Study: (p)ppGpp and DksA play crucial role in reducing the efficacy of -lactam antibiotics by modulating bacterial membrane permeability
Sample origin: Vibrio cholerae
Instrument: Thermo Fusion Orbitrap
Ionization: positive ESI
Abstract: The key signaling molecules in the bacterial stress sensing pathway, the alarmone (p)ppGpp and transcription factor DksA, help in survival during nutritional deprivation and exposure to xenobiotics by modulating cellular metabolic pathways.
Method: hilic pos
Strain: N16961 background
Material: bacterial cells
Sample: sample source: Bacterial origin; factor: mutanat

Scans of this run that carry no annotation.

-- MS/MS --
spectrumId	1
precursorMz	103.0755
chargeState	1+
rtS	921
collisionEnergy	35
ProductMz;INTENSITY %
50.998;48
64.178;39
65.566;38
67.114;40
86.097;100

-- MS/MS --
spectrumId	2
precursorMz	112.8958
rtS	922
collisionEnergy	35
ProductMz;INTENSITY %
52.882;49
65.549;61
74.980;60
85.352;62
85.755;48
86.503;63
88.188;60
100.458;53
112.896;100

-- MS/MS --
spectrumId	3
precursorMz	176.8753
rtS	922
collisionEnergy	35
ProductMz;INTENSITY %
58.008;24
129.047;29
165.217;24
176.876;100

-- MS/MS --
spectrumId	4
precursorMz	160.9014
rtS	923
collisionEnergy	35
ProductMz;INTENSITY %
65.393;81
87.856;83
95.286;82
109.671;86
152.722;90
153.215;96
160.902;100

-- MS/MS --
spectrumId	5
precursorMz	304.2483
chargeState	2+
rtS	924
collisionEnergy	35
ProductMz;INTENSITY %
52.886;4
53.058;4
55.054;6
65.400;4
69.070;71
70.642;4
79.880;4
83.086;7
100.610;4
111.117;100
112.896;9
115.860;4
137.335;4
137.342;4
199.170;25
202.583;4
244.046;4
246.717;5
280.498;4
329.272;4
358.778;4
378.225;4

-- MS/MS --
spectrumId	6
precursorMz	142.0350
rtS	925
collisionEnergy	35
ProductMz;INTENSITY %
80.001;100
100.029;89
105.041;93
106.114;89

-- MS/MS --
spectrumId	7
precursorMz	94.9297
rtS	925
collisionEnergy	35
ProductMz;INTENSITY %
51.227;100
59.649;93
65.560;85
66.811;88
88.393;81

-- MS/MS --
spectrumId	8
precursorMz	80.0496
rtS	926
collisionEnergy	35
ProductMz;INTENSITY %
53.039;9
80.050;100

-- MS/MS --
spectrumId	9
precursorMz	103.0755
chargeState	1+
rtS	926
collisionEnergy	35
ProductMz;INTENSITY %
50.960;52
55.258;60
55.473;47
61.356;51
79.051;64
81.354;59
85.289;57
86.097;100

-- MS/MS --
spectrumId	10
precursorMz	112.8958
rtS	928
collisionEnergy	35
ProductMz;INTENSITY %
51.969;85
59.066;74
59.894;67
112.896;100

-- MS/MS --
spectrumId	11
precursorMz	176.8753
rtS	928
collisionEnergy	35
ProductMz;INTENSITY %
53.310;17
54.321;15
54.722;16
56.885;15
74.704;17
74.861;17
74.905;16
84.638;15
87.214;17
91.803;18
100.177;18
122.542;17
123.824;17
161.848;17
176.876;100

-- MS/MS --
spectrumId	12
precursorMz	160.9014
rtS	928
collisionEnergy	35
ProductMz;INTENSITY %
81.017;62
83.058;65
102.984;62
160.902;100

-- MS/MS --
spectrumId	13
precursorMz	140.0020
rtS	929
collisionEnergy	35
ProductMz;INTENSITY %
69.034;100
75.873;32
77.017;29
86.109;30
87.992;40
114.884;33

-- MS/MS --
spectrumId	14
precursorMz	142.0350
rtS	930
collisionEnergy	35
ProductMz;INTENSITY %
53.114;100
65.588;98

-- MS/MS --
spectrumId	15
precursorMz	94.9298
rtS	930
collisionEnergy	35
ProductMz;INTENSITY %
50.806;87
68.758;100
78.374;85

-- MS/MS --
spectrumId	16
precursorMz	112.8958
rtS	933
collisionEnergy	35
ProductMz;INTENSITY %
51.357;76
52.865;84
53.191;80
64.591;100
65.573;97
68.498;89
97.433;90
112.896;100

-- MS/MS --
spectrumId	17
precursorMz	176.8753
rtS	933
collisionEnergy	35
ProductMz;INTENSITY %
52.997;17
73.589;16
80.463;18
86.539;16
92.390;16
173.548;38
176.876;100

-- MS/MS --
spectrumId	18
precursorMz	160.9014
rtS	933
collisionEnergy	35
ProductMz;INTENSITY %
50.019;88
58.914;87
80.882;81
100.019;83
160.902;100

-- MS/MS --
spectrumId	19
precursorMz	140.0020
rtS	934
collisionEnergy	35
ProductMz;INTENSITY %
55.077;29
66.139;24
67.564;29
69.034;100
72.240;26
115.280;29
130.713;27

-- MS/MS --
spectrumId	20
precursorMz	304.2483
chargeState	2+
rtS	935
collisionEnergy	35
ProductMz;INTENSITY %
53.811;4
54.163;4
55.055;5
56.387;4
67.444;4
68.625;4
69.070;71
88.024;5
92.763;3
102.102;5
111.117;100
112.896;10
114.893;6
128.266;5
199.170;30
213.198;4
223.950;4
442.547;5
488.356;4

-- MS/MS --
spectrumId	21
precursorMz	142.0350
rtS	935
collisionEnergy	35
ProductMz;INTENSITY %
50.264;96
54.756;95
55.863;84
60.421;77
67.473;81
69.799;91
96.160;77
103.090;99
129.442;81
130.236;90
139.384;100

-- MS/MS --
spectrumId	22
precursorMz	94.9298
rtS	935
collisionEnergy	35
ProductMz;INTENSITY %
53.069;66
71.028;80
94.930;100

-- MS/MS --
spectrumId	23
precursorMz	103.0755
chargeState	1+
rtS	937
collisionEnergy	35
ProductMz;INTENSITY %
52.062;100
55.274;79
80.256;87
86.097;80

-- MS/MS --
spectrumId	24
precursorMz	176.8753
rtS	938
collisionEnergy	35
ProductMz;INTENSITY %
104.853;44
142.985;38
168.941;38
176.876;100

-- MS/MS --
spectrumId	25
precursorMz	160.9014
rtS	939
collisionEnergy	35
ProductMz;INTENSITY %
87.885;63
90.019;67
97.935;59
109.922;74
142.089;70
160.902;100

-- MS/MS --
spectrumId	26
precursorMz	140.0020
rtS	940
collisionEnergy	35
ProductMz;INTENSITY %
69.034;100
74.974;22
95.997;22
106.863;22

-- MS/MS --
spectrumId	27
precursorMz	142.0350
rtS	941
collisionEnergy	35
ProductMz;INTENSITY %
51.274;86
53.309;79
55.261;74
63.663;84
80.714;77
110.140;86
114.702;81
129.606;78
129.812;77
135.904;100

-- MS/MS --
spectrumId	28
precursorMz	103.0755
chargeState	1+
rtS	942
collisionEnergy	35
ProductMz;INTENSITY %
57.138;69
63.381;70
66.284;74
72.646;83
82.572;76
86.097;100

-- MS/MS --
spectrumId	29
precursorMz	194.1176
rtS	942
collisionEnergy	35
ProductMz;INTENSITY %
55.979;18
59.049;58
107.050;51
135.045;100
194.118;60

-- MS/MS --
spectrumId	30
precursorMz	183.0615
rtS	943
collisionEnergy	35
ProductMz;INTENSITY %
82.998;27
84.924;16
101.009;80
102.981;16
118.035;24
119.020;78
124.025;22
142.035;65
147.995;19
149.968;20
149.975;18
149.996;18
160.046;100
172.002;16

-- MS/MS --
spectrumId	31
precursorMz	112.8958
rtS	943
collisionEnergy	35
ProductMz;INTENSITY %
51.185;75
54.393;87
57.261;83
57.365;79
88.000;79
96.140;85
112.896;100

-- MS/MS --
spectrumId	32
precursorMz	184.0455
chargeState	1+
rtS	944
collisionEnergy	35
ProductMz;INTENSITY %
76.018;18
101.009;47
119.019;100
131.996;16
176.084;16

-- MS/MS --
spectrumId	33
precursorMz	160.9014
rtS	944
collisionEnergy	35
ProductMz;INTENSITY %
60.994;100
87.866;74
126.842;84
134.084;94

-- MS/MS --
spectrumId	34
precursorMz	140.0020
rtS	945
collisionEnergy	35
ProductMz;INTENSITY %
53.245;27
55.989;24
57.348;27
57.459;25
68.153;29
69.034;100
87.854;35
98.729;29
101.370;25
107.279;26
119.166;27
119.332;27
132.808;24

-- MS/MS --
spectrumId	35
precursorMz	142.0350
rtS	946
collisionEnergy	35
ProductMz;INTENSITY %
59.278;85
59.643;77
62.854;86
66.534;94
73.835;100
78.548;78
78.554;83
90.059;78
96.676;91
123.443;76
134.442;84

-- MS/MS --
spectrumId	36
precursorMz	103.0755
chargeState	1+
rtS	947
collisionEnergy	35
ProductMz;INTENSITY %
51.011;73
61.049;84
62.090;77
86.097;100

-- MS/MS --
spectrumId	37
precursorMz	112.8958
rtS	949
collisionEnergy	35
ProductMz;INTENSITY %
54.733;86
55.734;74
58.762;77
58.889;76
72.310;88
78.652;100
87.242;81
89.564;87
101.545;83

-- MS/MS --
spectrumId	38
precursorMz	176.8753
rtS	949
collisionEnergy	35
ProductMz;INTENSITY %
50.305;26
57.460;27
58.411;25
64.246;31
68.509;28
100.491;26
118.813;28
121.777;24
156.776;26
163.460;25
176.876;100

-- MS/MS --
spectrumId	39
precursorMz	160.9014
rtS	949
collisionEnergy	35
ProductMz;INTENSITY %
57.617;82
82.483;86
83.578;100
122.457;89
126.831;87
140.576;83
146.702;87

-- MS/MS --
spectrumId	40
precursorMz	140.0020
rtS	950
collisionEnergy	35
ProductMz;INTENSITY %
57.055;24
69.034;100
75.885;22
85.905;24

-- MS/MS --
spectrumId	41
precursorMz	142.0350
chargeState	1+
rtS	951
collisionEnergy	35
ProductMz;INTENSITY %
50.686;100
55.202;82
59.181;86
65.485;100
66.267;86
68.328;90
80.394;86
86.509;97
129.565;94
140.260;82

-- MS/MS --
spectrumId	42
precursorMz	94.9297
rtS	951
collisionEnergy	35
ProductMz;INTENSITY %
51.900;100
67.001;84
79.004;89

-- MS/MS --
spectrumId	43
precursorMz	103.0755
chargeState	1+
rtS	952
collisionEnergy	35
ProductMz;INTENSITY %
51.095;49
51.486;56
53.028;51
59.991;51
72.221;52
76.785;54
82.208;56
86.097;100

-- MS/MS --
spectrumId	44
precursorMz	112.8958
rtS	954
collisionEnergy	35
ProductMz;INTENSITY %
50.935;100
75.016;72
112.897;88

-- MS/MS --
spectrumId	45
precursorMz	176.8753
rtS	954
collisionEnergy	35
ProductMz;INTENSITY %
59.050;32
61.042;27
129.857;26
137.115;26
140.087;28
176.876;100

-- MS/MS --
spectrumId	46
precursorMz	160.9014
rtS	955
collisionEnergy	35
ProductMz;INTENSITY %
51.943;64
83.082;68
84.118;68
89.876;79
160.902;100

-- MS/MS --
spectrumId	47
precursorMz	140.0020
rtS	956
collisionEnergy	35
ProductMz;INTENSITY %
58.966;38
69.034;100
81.893;35

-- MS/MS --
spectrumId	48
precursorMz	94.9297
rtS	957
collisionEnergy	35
ProductMz;INTENSITY %
53.061;100

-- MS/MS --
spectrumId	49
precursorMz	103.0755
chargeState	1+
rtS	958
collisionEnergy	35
ProductMz;INTENSITY %
56.773;58
59.257;62
62.208;55
63.952;61
65.531;60
71.632;71
78.321;57
79.146;66
80.473;65
86.084;60
86.097;100
96.596;68

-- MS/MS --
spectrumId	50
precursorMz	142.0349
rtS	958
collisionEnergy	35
ProductMz;INTENSITY %
66.288;99
85.235;82
96.998;88
99.589;100
124.268;86
128.749;96
133.507;96

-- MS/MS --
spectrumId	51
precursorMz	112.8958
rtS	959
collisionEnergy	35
ProductMz;INTENSITY %
62.063;100
89.122;86
110.087;88

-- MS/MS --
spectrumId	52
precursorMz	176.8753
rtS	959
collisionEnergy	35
ProductMz;INTENSITY %
54.015;17
54.017;17
70.007;16
176.876;100

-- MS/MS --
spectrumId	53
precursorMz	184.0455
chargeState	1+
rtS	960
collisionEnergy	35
ProductMz;INTENSITY %
82.998;16
89.864;16
101.009;52
119.019;100
153.032;18
156.894;17

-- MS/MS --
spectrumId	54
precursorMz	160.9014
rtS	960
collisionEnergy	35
ProductMz;INTENSITY %
92.959;82
112.096;70
127.010;71
160.902;100

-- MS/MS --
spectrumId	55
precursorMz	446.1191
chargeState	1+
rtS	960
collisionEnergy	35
ProductMz;INTENSITY %
73.047;93
91.058;94
112.141;31
114.089;32
119.925;32
149.046;50
149.976;45
149.993;50
150.001;53
150.009;36
160.901;32
167.056;44
170.182;35
176.876;84
211.257;37
359.029;90
360.031;100
405.950;38

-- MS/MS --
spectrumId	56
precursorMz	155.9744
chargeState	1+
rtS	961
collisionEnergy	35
ProductMz;INTENSITY %
64.005;43
89.918;40
90.902;34
110.072;100
128.965;38
131.878;38

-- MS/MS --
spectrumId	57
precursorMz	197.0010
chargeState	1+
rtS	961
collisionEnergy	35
ProductMz;INTENSITY %
59.707;69
64.409;75
64.480;100
68.063;88
71.280;91
74.069;72
105.513;72
193.642;77

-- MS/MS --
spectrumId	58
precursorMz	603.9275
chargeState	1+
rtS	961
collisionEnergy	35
ProductMz;INTENSITY %
51.036;40
52.012;38
112.896;49
118.035;43
123.125;42
135.978;41
176.876;100
281.836;46
410.880;47
450.436;51

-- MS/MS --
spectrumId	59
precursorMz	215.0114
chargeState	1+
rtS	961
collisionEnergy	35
ProductMz;INTENSITY %
54.107;81
57.663;100
62.659;82
65.165;94
78.418;87
95.720;87
97.933;93
130.673;94
140.180;82
160.262;86
172.407;86
179.031;92

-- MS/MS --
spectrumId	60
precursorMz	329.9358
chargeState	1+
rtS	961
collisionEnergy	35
ProductMz;INTENSITY %
141.106;99
182.019;100
260.792;89
269.698;87

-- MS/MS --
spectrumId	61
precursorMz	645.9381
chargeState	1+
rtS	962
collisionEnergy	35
ProductMz;INTENSITY %
50.041;51
53.063;49
53.951;55
58.936;51
77.104;57
91.079;58
112.896;56
141.092;53
153.174;52
160.015;54
176.876;100

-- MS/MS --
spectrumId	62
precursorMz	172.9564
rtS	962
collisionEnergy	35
ProductMz;INTENSITY %
50.222;88
50.808;81
54.263;89
73.077;100
122.276;80

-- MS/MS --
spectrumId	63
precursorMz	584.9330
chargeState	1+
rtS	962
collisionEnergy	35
ProductMz;INTENSITY %
90.980;76
111.128;71
115.113;96
150.049;85
157.001;81
176.876;100
226.115;81
257.714;97
329.037;79
539.785;83
